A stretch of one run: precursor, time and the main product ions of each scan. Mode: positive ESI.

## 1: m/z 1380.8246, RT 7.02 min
strong (>30%): 254.150 284.140 383.208 639.325 752.409 883.502 1249.728 1380.816
medium (5-30%): 125.071 159.091 183.113 228.135 240.098 256.144 257.124 286.177 356.193 357.250 367.233 370.209 385.245 399.261 482.282 483.287 498.328 511.266 528.294 622.297 668.374 767.443 866.477 880.529 996.587 1008.586 1136.645
weak (<5%): 258.161

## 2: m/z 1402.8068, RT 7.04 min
strong (>30%): 1402.808
medium (5-30%): 341.976 643.526 1100.415 1289.700
weak (<5%): 150.924 170.017 193.911 197.791

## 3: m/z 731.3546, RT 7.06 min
strong (>30%): 460.244 595.350
medium (5-30%): 84.082 86.098 120.082 127.088 164.110 192.105 193.107 261.143 303.212 314.133 317.266 332.144 375.252 398.191 441.266 449.239 467.251 577.337 596.265
weak (<5%): 129.103 137.025 218.081 294.955 353.218 434.708

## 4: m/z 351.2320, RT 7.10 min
strong (>30%): 81.070 93.070 95.086 145.101 159.117 183.117 195.117 197.133 199.148 209.133 211.148 223.149 243.138 305.227 351.227
medium (5-30%): 67.054 79.054 83.086 105.070 107.086 109.101 119.085 121.101 131.086 143.086 147.117 155.086 157.101 169.101 171.117 185.133 237.138 237.164 241.123 269.154 333.221

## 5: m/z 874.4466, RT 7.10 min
strong (>30%): 518.314 874.452
medium (5-30%): 379.142 413.271 500.303 846.456

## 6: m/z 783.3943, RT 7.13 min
strong (>30%): 379.140
medium (5-30%): 453.191
weak (<5%): 86.096 353.226 357.290 539.254

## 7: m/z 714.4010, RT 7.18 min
strong (>30%): 245.052 267.073 285.084 349.153 367.164 385.176
medium (5-30%): 228.049 257.088 259.068 262.056 263.063 266.066 271.068 273.048 284.077 332.150 348.146 350.161 366.157 384.173 398.147 399.155 438.179 478.211
weak (<5%): 244.045 267.038 268.074 275.063 385.115

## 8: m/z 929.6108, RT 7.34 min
strong (>30%): 412.285 430.296
medium (5-30%): 227.143 253.195 271.206 319.243 335.237 337.253 410.270 428.280 448.306 464.300 466.316
weak (<5%): 158.081 159.117 307.243 355.263

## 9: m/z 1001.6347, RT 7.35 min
strong (>30%): 412.285 430.295 466.315
medium (5-30%): 319.242 337.252 385.310 448.305
weak (<5%): 403.320

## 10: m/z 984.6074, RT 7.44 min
strong (>30%): 337.252 412.285 413.289 430.296 431.299 483.207 484.210 501.217 502.221 519.228 520.233
medium (5-30%): 209.132 227.143 319.242 320.245 338.255 448.305 449.309 466.202 466.316 467.318 504.205 505.209
weak (<5%): 158.081 465.199 967.531

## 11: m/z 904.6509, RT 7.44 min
strong (>30%): 337.254 412.287 413.291 430.298 431.300
medium (5-30%): 209.133 319.243 320.245 338.257 448.308 449.311 466.318 467.323
weak (<5%): 136.884 159.119 171.117 243.091

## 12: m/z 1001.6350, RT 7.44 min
strong (>30%): 337.252 412.285 430.296 466.316
medium (5-30%): 319.243 385.308 448.307

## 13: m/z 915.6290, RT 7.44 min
strong (>30%): 337.252 412.285 413.289 414.292 430.296
medium (5-30%): 158.081 209.132 227.143 246.148 319.242 320.245 338.255 339.259 431.299 432.302 448.305 449.310 450.316
weak (<5%): 213.163 466.317

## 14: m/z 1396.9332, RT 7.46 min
strong (>30%): 337.252 412.285 413.289 430.296 431.299 466.316
medium (5-30%): 158.081 209.133 227.143 319.242 320.246 338.256 339.259 414.292 432.302 448.306 449.309 450.313 467.319 468.322
weak (<5%): 213.164

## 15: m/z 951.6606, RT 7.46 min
strong (>30%): 338.256 412.285 413.289 414.291 415.294 431.299 432.302 467.320 468.322
medium (5-30%): 158.081 319.242 320.245 321.249 337.252 339.259 340.262 430.296 433.305 448.306 449.309 450.312 451.315 466.316 469.325

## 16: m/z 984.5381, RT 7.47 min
strong (>30%): 483.209 501.219 519.230
medium (5-30%): 412.287 465.199 486.196 504.206 984.540
weak (<5%): 481.194

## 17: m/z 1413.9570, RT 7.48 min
strong (>30%): 412.285 430.296 448.306 466.316
medium (5-30%): 319.242 337.252 931.626

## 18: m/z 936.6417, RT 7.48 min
strong (>30%): 338.256 339.259 412.285 413.289 414.292 415.295 416.298 431.299 432.302 433.305
medium (5-30%): 158.081 209.132 210.136 214.167 227.143 228.147 319.242 320.246 321.249 322.252 337.252 340.263 341.266 417.300 430.296 434.307 435.310 449.309 450.312 451.315 467.319 468.322 469.324
weak (<5%): 229.150 452.316

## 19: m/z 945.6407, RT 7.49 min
strong (>30%): 426.301 444.311
medium (5-30%): 172.097 319.242 337.252 412.285 462.321 480.331
weak (<5%): 408.290

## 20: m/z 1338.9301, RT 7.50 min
strong (>30%): 337.252 412.285 430.296 466.316
medium (5-30%): 209.133 319.242 354.279 372.290 408.312 448.306
weak (<5%): 227.143 524.232

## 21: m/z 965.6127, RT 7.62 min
strong (>30%): 337.253 412.285 430.296
medium (5-30%): 209.133 227.143 319.242 448.306 464.283 466.316
weak (<5%): 158.081

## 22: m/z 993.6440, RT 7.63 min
strong (>30%): 440.316 458.327 476.337 494.348
medium (5-30%): 104.070 186.112 319.242 337.253

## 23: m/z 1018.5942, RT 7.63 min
strong (>30%): 464.282 465.286 466.284
medium (5-30%): 126.021 201.164 208.064 339.268 482.292 483.294 502.230 518.200 522.284 965.504
weak (<5%): 215.180 321.258 535.206

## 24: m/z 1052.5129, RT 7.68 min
strong (>30%): 517.195 535.204
medium (5-30%): 290.015 381.316 399.326 502.170 515.179 518.201 536.209 980.464 998.472 1016.485 1034.498 1052.508
weak (<5%): 463.148

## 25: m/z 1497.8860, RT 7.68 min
strong (>30%): 464.282
medium (5-30%): 339.265 353.244 389.269 462.266 463.269 465.285 482.291
weak (<5%): 538.209 961.487

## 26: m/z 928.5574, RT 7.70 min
strong (>30%): 148.005 486.270 487.273 504.280 505.283 522.291 523.294
weak (<5%): 361.254

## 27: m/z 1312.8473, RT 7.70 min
strong (>30%): 464.285 465.288
medium (5-30%): 126.022 339.269 482.295 483.299

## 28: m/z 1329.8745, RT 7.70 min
strong (>30%): 464.282 465.286
medium (5-30%): 339.269 482.292 483.295 500.303 501.307
weak (<5%): 126.022

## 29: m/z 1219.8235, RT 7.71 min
strong (>30%): 335.238 353.248 371.260 389.271
medium (5-30%): 245.154 253.159 271.170 317.227 813.554
weak (<5%): 235.149

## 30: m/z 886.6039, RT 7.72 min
strong (>30%): 337.252 426.300 444.310
medium (5-30%): 172.097 209.133 319.242 353.247 462.321 480.330 535.203 538.210 556.222
weak (<5%): 213.164 227.143

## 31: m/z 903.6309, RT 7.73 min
strong (>30%): 426.305 444.316 462.326 480.337
medium (5-30%): 280.148 281.151 308.143 309.145 319.245 337.256 867.474
weak (<5%): 227.145 355.264 425.177

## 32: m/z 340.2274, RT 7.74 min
strong (>30%): 226.159 227.162
medium (5-30%): 197.116
weak (<5%): 196.112

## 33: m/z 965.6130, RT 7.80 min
strong (>30%): 337.253 412.285 430.296 464.282
medium (5-30%): 158.081 255.211 257.227 319.242 339.268 448.306 466.315 482.293 500.303
weak (<5%): 209.133 227.143

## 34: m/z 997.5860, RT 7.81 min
strong (>30%): 464.283 480.278
medium (5-30%): 126.021 337.252 339.268 355.263 462.267 482.293 498.288 500.305

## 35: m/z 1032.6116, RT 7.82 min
strong (>30%): 464.282
medium (5-30%): 339.268 482.293 500.303
weak (<5%): 126.021 321.257

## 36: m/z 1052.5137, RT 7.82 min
strong (>30%): 517.194 535.204
medium (5-30%): 998.480 1016.490 1034.502 1052.512
weak (<5%): 502.170 515.181

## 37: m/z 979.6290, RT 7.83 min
strong (>30%): 337.253 426.301 444.311
medium (5-30%): 209.133 319.242 462.321 464.283 480.331
weak (<5%): 172.097

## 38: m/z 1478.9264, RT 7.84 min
strong (>30%): 337.253 426.301 444.312 462.322 464.283 480.332
medium (5-30%): 319.242 339.269 482.293 500.304
weak (<5%): 979.622

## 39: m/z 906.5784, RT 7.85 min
strong (>30%): 464.282
medium (5-30%): 126.022 339.268 482.292 500.303
weak (<5%): 321.258

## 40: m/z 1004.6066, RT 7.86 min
strong (>30%): 464.283 465.286 466.284 467.285 468.286
medium (5-30%): 126.021 128.017 215.179 322.260 339.268 340.272 341.275 469.288 483.296 484.295 485.295 502.306 503.306
weak (<5%): 216.182 321.258 486.295

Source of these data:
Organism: Burkholderia
Mass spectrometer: Orbitrap ID-X
Method: Orbitrap ID-X LC-MS/MS
Medium: 2S4G
Extract: butanol
Title: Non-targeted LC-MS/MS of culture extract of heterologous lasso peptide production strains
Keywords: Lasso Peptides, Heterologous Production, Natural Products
